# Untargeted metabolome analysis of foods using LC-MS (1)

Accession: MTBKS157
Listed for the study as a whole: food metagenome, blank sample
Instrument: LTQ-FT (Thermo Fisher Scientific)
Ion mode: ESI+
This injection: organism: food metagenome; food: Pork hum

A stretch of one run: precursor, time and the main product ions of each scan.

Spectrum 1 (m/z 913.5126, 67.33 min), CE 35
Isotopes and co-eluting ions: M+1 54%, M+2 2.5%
strong (>30%): 368.376 576.560 815.347 815.984 859.297 876.563 896.270
medium (5-30%): 608.539 695.332 785.201

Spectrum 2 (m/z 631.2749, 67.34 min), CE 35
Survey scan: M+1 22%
strong (>30%): 599.315
medium (5-30%): 478.389 480.149 581.193 613.232
weak (<5%): 612.589

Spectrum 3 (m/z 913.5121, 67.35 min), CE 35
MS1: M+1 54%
strong (>30%): 726.212 824.333 867.271 869.685 895.387

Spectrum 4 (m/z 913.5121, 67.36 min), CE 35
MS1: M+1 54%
strong (>30%): 496.238 749.380
medium (5-30%): 462.120 711.977 719.895 738.394 750.695 799.467 814.718 896.134

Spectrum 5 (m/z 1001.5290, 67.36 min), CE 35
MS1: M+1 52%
strong (>30%): 963.305 987.559 989.179
medium (5-30%): 647.870 725.125 772.290

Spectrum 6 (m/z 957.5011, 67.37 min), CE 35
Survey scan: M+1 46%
strong (>30%): 899.597 941.501
medium (5-30%): 423.464 431.282 583.530 752.622 797.269

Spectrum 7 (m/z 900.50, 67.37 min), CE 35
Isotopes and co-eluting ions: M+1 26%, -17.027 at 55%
strong (>30%): 856.676 862.250 868.470 882.812
medium (5-30%): 725.042 831.987

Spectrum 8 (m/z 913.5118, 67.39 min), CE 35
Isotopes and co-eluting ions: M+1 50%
strong (>30%): 381.361 382.733 722.114 885.271
medium (5-30%): 565.655 806.537

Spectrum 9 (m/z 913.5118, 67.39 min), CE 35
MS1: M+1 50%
strong (>30%): 316.813 591.115 687.328 864.513 878.242
medium (5-30%): 451.067 767.732

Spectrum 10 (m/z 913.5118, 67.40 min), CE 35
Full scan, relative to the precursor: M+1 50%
strong (>30%): 723.130 897.263

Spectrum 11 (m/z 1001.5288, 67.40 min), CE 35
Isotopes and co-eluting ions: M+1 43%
strong (>30%): 671.288 703.196
medium (5-30%): 321.158 687.533 870.594

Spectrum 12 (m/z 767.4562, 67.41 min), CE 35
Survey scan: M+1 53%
strong (>30%): 525.056 749.339 758.037
medium (5-30%): 441.198 548.966 608.712 630.159 631.018 635.481 748.451

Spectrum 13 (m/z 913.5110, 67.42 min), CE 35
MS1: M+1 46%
strong (>30%): 413.350 423.023 475.020 599.348 607.265 781.412 886.751 895.484
medium (5-30%): 519.055 879.557

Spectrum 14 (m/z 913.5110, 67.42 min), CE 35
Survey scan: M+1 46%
strong (>30%): 312.351 735.370
medium (5-30%): 290.228 850.406

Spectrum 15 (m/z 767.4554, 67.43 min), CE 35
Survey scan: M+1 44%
strong (>30%): 321.057 555.217 572.443 602.415 688.018 707.869 754.601
medium (5-30%): 391.333 566.504 742.382

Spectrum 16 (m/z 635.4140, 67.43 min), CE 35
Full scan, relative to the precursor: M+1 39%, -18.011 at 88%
strong (>30%): 480.673 494.407 504.725 599.441 617.524
medium (5-30%): 575.361 587.148 603.380 616.908 619.519

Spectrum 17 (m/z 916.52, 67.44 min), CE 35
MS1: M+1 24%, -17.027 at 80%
strong (>30%): 575.413 676.213 779.843 885.929
medium (5-30%): 853.932 862.502 871.130

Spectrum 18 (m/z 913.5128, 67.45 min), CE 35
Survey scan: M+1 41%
strong (>30%): 436.620 580.834 792.958 894.810

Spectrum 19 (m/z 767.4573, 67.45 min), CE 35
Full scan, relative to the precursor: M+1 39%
strong (>30%): 423.674 694.063 750.428 751.060
medium (5-30%): 422.080 628.660 664.128

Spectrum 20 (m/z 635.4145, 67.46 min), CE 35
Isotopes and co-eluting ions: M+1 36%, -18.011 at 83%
strong (>30%): 423.158 494.316 603.358 617.382
medium (5-30%): 383.251 462.218 505.979 581.076 585.806 599.351

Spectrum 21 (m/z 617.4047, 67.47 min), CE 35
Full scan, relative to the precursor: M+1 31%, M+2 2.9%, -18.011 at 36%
strong (>30%): 599.263
medium (5-30%): 382.887 408.655 420.453 440.831 445.375 526.718 585.469
weak (<5%): 197.195 437.305

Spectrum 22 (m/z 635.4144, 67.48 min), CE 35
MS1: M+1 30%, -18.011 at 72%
strong (>30%): 494.381 561.830 562.432 575.736 603.232
medium (5-30%): 504.295 533.186 600.593 609.026 617.448

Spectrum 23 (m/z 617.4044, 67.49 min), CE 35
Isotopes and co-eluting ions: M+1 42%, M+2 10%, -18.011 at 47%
strong (>30%): 599.273
medium (5-30%): 297.315 309.278 370.238 423.495 441.519 543.429 545.593 581.417 582.313

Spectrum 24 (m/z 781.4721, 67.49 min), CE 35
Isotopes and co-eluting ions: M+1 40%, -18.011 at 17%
strong (>30%): 614.994 666.871 719.839
medium (5-30%): 388.678 717.804 735.490

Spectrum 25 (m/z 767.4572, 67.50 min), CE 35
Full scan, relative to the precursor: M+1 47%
strong (>30%): 627.823
medium (5-30%): 421.860 441.091 524.556 568.485 599.050

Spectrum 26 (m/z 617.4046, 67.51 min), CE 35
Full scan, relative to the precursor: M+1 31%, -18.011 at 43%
strong (>30%): 599.310
medium (5-30%): 405.345 423.337 441.433 581.056
weak (<5%): 426.298 499.177 556.286 585.195 600.870

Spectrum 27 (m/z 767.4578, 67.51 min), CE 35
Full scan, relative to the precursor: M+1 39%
strong (>30%): 258.807 296.527 647.002 741.715

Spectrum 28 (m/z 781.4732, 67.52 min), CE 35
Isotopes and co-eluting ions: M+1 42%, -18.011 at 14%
strong (>30%): 370.410 537.574 763.805

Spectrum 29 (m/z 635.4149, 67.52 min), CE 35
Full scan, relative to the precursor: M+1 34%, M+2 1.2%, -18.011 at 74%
strong (>30%): 495.387 604.316 627.367
medium (5-30%): 494.556 533.074 600.981 619.111

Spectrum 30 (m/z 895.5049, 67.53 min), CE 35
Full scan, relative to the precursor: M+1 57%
strong (>30%): 441.578 519.665 795.587

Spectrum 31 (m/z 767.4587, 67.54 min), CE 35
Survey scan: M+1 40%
strong (>30%): 648.206 704.218 751.350

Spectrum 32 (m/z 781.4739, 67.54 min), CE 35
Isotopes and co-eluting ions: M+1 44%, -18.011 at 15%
strong (>30%): 736.493 752.635
medium (5-30%): 302.000 531.265 770.243

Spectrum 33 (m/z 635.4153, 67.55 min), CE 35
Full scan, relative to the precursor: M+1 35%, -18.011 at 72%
strong (>30%): 494.411 495.520 562.954 588.493 604.414
medium (5-30%): 427.178 511.568 574.550 616.918 618.549

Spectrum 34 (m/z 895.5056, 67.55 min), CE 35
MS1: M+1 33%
strong (>30%): 756.419
medium (5-30%): 693.072 876.841

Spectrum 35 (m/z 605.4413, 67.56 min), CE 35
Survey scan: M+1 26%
strong (>30%): 423.323 441.284
medium (5-30%): 405.457 458.478 551.430
weak (<5%): 383.433 569.072

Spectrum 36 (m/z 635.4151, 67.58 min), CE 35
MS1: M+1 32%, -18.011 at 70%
strong (>30%): 495.566 590.228 621.407

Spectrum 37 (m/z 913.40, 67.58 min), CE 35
strong (>30%): 325.470 373.739 431.640 619.271
medium (5-30%): 381.106

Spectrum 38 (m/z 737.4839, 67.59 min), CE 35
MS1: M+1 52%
strong (>30%): 441.745
medium (5-30%): 605.065

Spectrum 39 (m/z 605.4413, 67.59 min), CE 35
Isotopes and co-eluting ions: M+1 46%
strong (>30%): 423.417 441.353
medium (5-30%): 405.316 551.362 569.168
weak (<5%): 458.476 587.217

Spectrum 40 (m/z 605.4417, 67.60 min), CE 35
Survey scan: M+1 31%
strong (>30%): 423.301 441.312
medium (5-30%): 228.952 261.290 405.200 533.160 551.375 568.808 569.545
weak (<5%): 383.194

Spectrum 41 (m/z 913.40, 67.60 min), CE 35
strong (>30%): 405.457 504.772
medium (5-30%): 726.199

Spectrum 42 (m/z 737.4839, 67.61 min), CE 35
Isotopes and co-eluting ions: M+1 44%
strong (>30%): 423.404 441.214 604.817 605.418
medium (5-30%): 465.892 489.300 543.546 719.404
weak (<5%): 217.015 459.305

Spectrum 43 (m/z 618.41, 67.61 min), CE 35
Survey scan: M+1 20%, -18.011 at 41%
strong (>30%): 600.231
medium (5-30%): 471.493 481.207 520.330 521.271 525.610 538.490 545.272 550.921 582.171

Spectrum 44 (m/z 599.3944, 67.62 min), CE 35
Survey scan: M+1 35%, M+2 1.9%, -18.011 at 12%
strong (>30%): 423.411 581.479
medium (5-30%): 203.041 219.109 351.183 365.211 405.339 421.343 441.387 476.364

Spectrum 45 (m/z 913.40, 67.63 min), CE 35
strong (>30%): 276.235 797.797
medium (5-30%): 602.404 894.970

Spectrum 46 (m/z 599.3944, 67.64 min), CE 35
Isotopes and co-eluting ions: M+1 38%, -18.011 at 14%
strong (>30%): 423.438 581.424
medium (5-30%): 351.171 365.253 405.422 441.346 563.508
weak (<5%): 229.100 419.449 421.399

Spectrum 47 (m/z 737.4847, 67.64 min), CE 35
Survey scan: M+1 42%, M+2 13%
strong (>30%): 441.401 605.055
medium (5-30%): 278.958 457.502 692.901 719.471
weak (<5%): 701.689

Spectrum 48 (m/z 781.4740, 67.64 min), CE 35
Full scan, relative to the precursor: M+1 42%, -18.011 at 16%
strong (>30%): 524.136 600.584 605.902 764.181
medium (5-30%): 423.049 424.327 459.935 617.823 621.992 669.411

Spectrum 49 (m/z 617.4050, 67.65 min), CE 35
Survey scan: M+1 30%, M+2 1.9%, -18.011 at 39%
strong (>30%): 424.717 600.295
medium (5-30%): 435.393 453.389 548.554 572.465 574.197 582.372 586.517 595.713

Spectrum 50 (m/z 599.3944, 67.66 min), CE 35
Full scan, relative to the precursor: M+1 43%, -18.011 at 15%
strong (>30%): 423.427 441.393 581.420
medium (5-30%): 227.086 351.164 365.247 379.323 405.472 419.250 421.370

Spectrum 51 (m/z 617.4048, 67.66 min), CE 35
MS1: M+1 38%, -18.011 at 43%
strong (>30%): 600.351
medium (5-30%): 317.342 423.148 428.056 567.540 582.508 585.431 586.459 592.883 599.122

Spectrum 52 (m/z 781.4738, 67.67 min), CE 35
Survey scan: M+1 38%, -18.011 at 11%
strong (>30%): 434.534 624.568

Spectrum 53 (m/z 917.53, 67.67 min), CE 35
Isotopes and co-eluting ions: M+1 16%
strong (>30%): 743.170
medium (5-30%): 844.285

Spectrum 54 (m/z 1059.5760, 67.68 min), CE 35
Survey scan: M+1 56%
strong (>30%): 1022.013
medium (5-30%): 733.839

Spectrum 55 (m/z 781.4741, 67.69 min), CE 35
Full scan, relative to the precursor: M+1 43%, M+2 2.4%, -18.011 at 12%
strong (>30%): 466.854

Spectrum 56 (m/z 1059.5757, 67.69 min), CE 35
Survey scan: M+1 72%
strong (>30%): 901.551 941.227
medium (5-30%): 908.326

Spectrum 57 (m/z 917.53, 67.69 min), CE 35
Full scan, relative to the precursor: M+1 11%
strong (>30%): 343.748 712.010 730.622

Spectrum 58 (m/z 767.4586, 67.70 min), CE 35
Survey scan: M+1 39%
strong (>30%): 443.285
medium (5-30%): 226.207 262.989 342.975 618.830 619.696 639.962 751.771

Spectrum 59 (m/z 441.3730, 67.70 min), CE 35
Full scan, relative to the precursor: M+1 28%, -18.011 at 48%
strong (>30%): 423.391
medium (5-30%): 383.442 405.444 411.325
weak (<5%): 217.151 229.178 261.324 287.348

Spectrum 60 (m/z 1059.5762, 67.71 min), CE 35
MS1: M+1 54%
strong (>30%): 841.208

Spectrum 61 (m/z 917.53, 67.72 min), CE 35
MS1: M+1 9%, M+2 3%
strong (>30%): 336.317

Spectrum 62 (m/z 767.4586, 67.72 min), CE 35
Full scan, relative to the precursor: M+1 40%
strong (>30%): 535.096 555.516 600.015 751.598
medium (5-30%): 260.199 273.112 577.400 636.837 640.321 737.498

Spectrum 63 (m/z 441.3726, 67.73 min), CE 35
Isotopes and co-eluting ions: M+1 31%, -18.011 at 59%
strong (>30%): 423.389
medium (5-30%): 203.163 405.335 411.428
weak (<5%): 189.227 243.226 247.172 261.114 365.381 383.317

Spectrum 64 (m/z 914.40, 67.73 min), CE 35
strong (>30%): 441.348 599.533 605.127 617.115 737.151 766.866 781.018 895.340
medium (5-30%): 551.623 634.988

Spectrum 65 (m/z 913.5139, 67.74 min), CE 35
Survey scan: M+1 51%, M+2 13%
strong (>30%): 423.391 441.327 599.361 605.268 617.226 767.077 781.115
medium (5-30%): 616.474 763.151 895.419

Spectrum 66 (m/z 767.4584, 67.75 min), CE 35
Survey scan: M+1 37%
strong (>30%): 372.788 441.534 601.337 704.966 732.706 739.253
medium (5-30%): 424.363 619.108 646.960 680.816

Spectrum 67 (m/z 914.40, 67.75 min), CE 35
strong (>30%): 423.381 441.320 599.325 605.190 617.115 766.951 781.047 895.080
medium (5-30%): 635.031 763.254

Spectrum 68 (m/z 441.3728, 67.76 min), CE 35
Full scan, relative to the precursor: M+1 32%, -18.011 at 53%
strong (>30%): 423.338
weak (<5%): 195.146 217.128 247.129 287.150 329.302 411.442

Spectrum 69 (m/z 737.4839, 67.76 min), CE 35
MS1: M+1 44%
strong (>30%): 284.790 439.743 518.326 640.513

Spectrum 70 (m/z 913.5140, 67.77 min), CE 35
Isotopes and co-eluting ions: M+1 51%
strong (>30%): 441.195 616.835
medium (5-30%): 416.436 605.878 894.800

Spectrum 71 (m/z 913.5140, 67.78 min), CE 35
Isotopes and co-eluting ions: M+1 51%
strong (>30%): 441.373 599.325 605.170 617.049 763.086 767.137 781.156 894.919
medium (5-30%): 423.431 737.090

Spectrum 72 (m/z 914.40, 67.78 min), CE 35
strong (>30%): 423.389 441.375 599.397 605.069 781.114
medium (5-30%): 616.791 617.450 635.001 767.066 895.202

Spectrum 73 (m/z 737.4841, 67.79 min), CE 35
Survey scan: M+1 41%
strong (>30%): 399.068 514.114

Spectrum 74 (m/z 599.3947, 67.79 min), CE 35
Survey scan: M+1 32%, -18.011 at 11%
strong (>30%): 423.436 441.355 442.378 581.444 582.472
medium (5-30%): 366.197 381.390 405.436 406.465 424.384

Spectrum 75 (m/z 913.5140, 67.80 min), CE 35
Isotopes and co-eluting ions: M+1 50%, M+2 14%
strong (>30%): 495.733 770.183

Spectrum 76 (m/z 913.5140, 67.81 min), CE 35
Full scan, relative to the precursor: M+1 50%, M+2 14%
strong (>30%): 423.150 441.328 605.164 781.146
medium (5-30%): 599.362 617.079 634.883 763.331 766.866 895.050

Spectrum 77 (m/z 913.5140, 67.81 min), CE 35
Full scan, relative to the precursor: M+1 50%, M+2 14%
strong (>30%): 535.204 607.291 709.625 751.363 752.943 758.748 782.690 783.471 867.349 897.501

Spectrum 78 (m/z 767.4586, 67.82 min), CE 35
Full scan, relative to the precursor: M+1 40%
strong (>30%): 739.819

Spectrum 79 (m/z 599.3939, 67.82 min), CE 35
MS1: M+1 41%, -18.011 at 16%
strong (>30%): 423.403 424.377 441.497 581.418 582.514
medium (5-30%): 351.138 365.215 405.392 406.410 442.504

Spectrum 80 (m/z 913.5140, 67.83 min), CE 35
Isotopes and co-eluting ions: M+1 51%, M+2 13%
strong (>30%): 393.389 766.917
medium (5-30%): 304.956 423.674 441.360 799.482

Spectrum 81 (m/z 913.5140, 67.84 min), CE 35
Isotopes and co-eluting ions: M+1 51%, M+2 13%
strong (>30%): 423.544 492.898

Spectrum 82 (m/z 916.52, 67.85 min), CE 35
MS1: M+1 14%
strong (>30%): 250.238 498.512 899.632

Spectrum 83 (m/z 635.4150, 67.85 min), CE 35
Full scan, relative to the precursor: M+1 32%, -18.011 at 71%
strong (>30%): 443.275 470.221 493.885 494.490
medium (5-30%): 508.449 603.202

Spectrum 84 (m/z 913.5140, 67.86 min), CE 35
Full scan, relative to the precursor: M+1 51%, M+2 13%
strong (>30%): 251.777 567.746 741.257
medium (5-30%): 442.472 762.790 783.742 789.300

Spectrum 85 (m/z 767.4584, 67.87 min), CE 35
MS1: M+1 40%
strong (>30%): 437.532 441.405 679.559 733.814
medium (5-30%): 617.614

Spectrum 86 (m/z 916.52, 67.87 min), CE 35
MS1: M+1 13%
strong (>30%): 890.323 895.881 898.373
medium (5-30%): 722.379 881.470

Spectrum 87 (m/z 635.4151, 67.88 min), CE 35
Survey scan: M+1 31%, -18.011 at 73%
strong (>30%): 494.495
medium (5-30%): 267.290 299.252 333.113 444.144 466.464 477.164 493.468 577.392
weak (<5%): 603.614

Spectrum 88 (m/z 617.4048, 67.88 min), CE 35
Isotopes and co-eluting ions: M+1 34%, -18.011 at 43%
strong (>30%): 585.211 599.245
medium (5-30%): 423.269
weak (<5%): 351.214 363.023 405.130

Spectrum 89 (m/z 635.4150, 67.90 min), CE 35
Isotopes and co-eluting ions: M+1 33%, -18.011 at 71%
strong (>30%): 494.416 617.350
medium (5-30%): 287.199 328.243 472.980 599.747 603.197 607.248

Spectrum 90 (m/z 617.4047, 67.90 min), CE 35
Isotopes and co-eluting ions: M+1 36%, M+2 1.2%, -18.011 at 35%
strong (>30%): 585.384 599.336
medium (5-30%): 365.419 423.324 581.345
weak (<5%): 259.007 369.295 403.691 440.700 600.293

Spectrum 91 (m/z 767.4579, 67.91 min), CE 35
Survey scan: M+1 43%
strong (>30%): 270.141 683.183 715.529 750.753

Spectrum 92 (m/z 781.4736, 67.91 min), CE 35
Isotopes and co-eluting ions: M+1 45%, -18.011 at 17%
strong (>30%): 438.136
medium (5-30%): 659.820

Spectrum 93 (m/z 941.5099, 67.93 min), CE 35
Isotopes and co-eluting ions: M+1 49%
strong (>30%): 394.703 411.407 598.177 651.407 785.160 868.751
medium (5-30%): 863.664

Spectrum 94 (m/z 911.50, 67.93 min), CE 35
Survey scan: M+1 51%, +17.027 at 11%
strong (>30%): 405.423 581.360 898.210
medium (5-30%): 453.365 599.277 785.420
weak (<5%): 891.144

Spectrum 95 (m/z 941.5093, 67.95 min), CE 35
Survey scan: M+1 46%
strong (>30%): 411.286 483.560 611.348 687.586 794.006
medium (5-30%): 389.184 468.866 565.099

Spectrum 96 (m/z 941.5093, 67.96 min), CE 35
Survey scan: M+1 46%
strong (>30%): 910.527
medium (5-30%): 304.216 764.877 796.593 863.476

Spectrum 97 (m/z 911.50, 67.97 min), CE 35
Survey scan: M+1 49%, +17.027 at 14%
strong (>30%): 581.767
medium (5-30%): 340.944

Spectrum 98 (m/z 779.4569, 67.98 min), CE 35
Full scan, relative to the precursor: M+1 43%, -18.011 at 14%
strong (>30%): 439.514 457.122 467.133 513.146 570.974 581.347 611.318 617.050 721.737 760.231

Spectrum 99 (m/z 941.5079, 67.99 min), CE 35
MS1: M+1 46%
strong (>30%): 442.397 445.769 526.464 619.574

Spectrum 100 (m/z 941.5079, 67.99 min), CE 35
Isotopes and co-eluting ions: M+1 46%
strong (>30%): 552.334 778.617 857.439 924.742
medium (5-30%): 523.401 598.333 921.265
